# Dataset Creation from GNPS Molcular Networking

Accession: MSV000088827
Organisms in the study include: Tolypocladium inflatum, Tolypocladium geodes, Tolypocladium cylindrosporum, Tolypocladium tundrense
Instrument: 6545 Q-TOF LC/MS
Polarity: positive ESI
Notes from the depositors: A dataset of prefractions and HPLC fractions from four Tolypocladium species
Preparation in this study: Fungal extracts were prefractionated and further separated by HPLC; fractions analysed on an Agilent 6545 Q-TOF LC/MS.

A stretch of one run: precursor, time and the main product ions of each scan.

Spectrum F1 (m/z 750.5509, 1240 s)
idx	m/z	Rel. Int. (%)
1	115.110	13.5
2	117.091	33.8
3	231.195	7.2
4	309.268	12.4
5	361.049	25.4
6	371.094	21.4
7	391.275	11.0
8	430.089	6.8
9	431.084	17.0
10	439.382	29.1
11	481.160	3.6
12	495.459	7.2
13	578.357	12.1
14	579.352	25.9
15	637.056	3.7
16	705.498	100.0
17	705.819	8.9
18	706.499	73.6
19	707.499	8.7
20	718.441	8.2
21	722.169	4.3

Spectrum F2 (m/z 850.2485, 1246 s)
idx	m/z	Rel. Int. (%)
1	223.064	16.8
2	224.060	6.3
3	281.051	18.7
4	283.047	12.7
5	297.083	4.9
6	355.070	50.9
7	356.069	13.0
8	357.065	12.5
9	359.062	4.3
10	371.100	100.0
11	372.102	32.9
12	373.098	18.6
13	417.030	8.8
14	429.090	14.7
15	430.088	4.1
16	445.120	28.9
17	446.122	12.5
18	447.118	4.6
19	519.134	3.4
20	520.139	3.1
21	726.500	3.3
22	818.216	5.0

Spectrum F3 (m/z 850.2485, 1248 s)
idx	m/z	Rel. Int. (%)
1	73.047	38.8
2	147.065	44.4
3	148.065	22.0
4	207.029	11.6
5	221.086	16.8
6	223.063	43.4
7	266.998	48.9
8	281.050	87.2
9	282.052	24.8
10	283.048	9.9
11	297.080	23.1
12	341.017	100.0
13	343.014	23.6
14	355.068	74.4
15	356.070	50.5
16	357.064	41.7
17	358.065	8.4
18	371.100	15.4
19	372.100	17.8
20	429.090	16.2
21	430.091	16.1
22	431.084	16.7

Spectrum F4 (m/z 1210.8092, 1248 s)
idx	m/z	Rel. Int. (%)
1	259.169	100.0
2	260.171	17.3
3	373.064	3.4
4	750.420	4.5
5	1007.590	5.9
6	1008.592	8.0
7	1009.585	3.8
8	1063.648	6.2
9	1064.646	4.0
10	1210.809	51.8

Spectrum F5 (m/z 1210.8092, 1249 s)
idx	m/z	Rel. Int. (%)
1	259.168	100.0
2	260.172	35.0
3	673.327	6.0
4	841.399	4.7
5	897.578	4.0
6	1007.572	20.7
7	1008.592	4.6
8	1045.648	5.1
9	1063.652	15.9
10	1064.655	7.6
11	1091.732	4.2
12	1120.717	4.3
13	1176.789	5.4
14	1177.772	4.6
15	1210.808	76.3

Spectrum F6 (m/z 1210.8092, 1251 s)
idx	m/z	Rel. Int. (%)
1	259.168	100.0
2	260.170	21.0
3	375.087	5.0
4	751.428	6.5
5	897.590	5.1
6	899.594	6.5
7	914.562	5.7
8	1007.572	17.5
9	1008.586	7.7
10	1025.596	3.3
11	1045.633	4.8
12	1063.656	8.6
13	1064.653	3.3
14	1065.654	3.1
15	1119.702	9.7
16	1120.693	7.9
17	1121.703	5.1
18	1136.714	3.9
19	1210.805	48.3

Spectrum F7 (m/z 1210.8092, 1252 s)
idx	m/z	Rel. Int. (%)
1	259.168	100.0
2	260.172	22.6
3	375.093	7.8
4	527.298	6.8
5	841.523	4.3
6	934.510	3.2
7	1046.637	3.2
8	1063.650	12.9
9	1064.654	4.1
10	1101.700	10.1
11	1114.551	3.6
12	1120.708	6.1
13	1121.706	4.6
14	1175.773	4.3
15	1210.805	64.3

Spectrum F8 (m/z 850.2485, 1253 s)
idx	m/z	Rel. Int. (%)
1	281.051	23.6
2	297.079	15.5
3	298.078	11.6
4	298.114	4.8
5	355.070	47.4
6	356.072	15.5
7	371.101	100.0
8	372.098	54.2
9	373.097	15.2
10	429.089	12.8
11	430.086	6.7
12	435.300	5.6
13	445.117	12.5
14	446.121	13.1
15	447.125	11.8
16	448.125	10.4
17	503.103	13.8
18	504.111	5.2
19	520.379	4.4
20	563.503	8.3
21	572.877	5.9
22	593.151	6.9

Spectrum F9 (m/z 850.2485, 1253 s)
idx	m/z	Rel. Int. (%)
1	73.047	34.8
2	75.044	12.0
3	147.066	9.9
4	221.084	10.3
5	223.064	9.0
6	267.998	5.8
7	281.051	38.7
8	282.049	10.8
9	311.141	6.1
10	327.961	8.6
11	341.016	37.5
12	342.018	17.5
13	343.016	9.9
14	355.067	100.0
15	356.070	34.8
16	357.067	11.7
17	371.101	6.8
18	372.100	9.5
19	400.974	7.2
20	415.038	7.2
21	429.090	16.6
22	430.093	13.7

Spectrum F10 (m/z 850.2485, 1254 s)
idx	m/z	Rel. Int. (%)
1	59.049	22.8
2	73.047	55.8
3	97.099	7.2
4	109.103	9.4
5	147.065	9.3
6	207.033	7.7
7	223.060	18.0
8	225.061	13.2
9	248.168	10.6
10	267.000	34.0
11	281.051	38.8
12	327.231	8.6
13	341.017	100.0
14	342.016	23.1
15	343.012	13.1
16	355.068	61.7
17	356.068	59.0
18	358.068	11.2
19	402.979	7.3
20	423.401	10.4
21	429.084	17.2
22	430.087	7.6

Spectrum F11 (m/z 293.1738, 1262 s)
idx	m/z	Rel. Int. (%)
1	65.038	100.0
2	66.042	20.8
3	67.057	5.2
4	73.045	50.8
5	168.052	4.2
6	194.070	15.2
7	234.117	15.3
8	252.095	22.7
9	281.114	26.0

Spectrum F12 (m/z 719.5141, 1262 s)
idx	m/z	Rel. Int. (%)
1	317.246	44.3
2	368.201	26.8
3	396.129	9.7
4	448.912	35.8
5	467.239	9.6
6	499.282	8.2
7	521.392	3.9
8	675.418	10.4
9	685.417	28.8
10	719.511	100.0
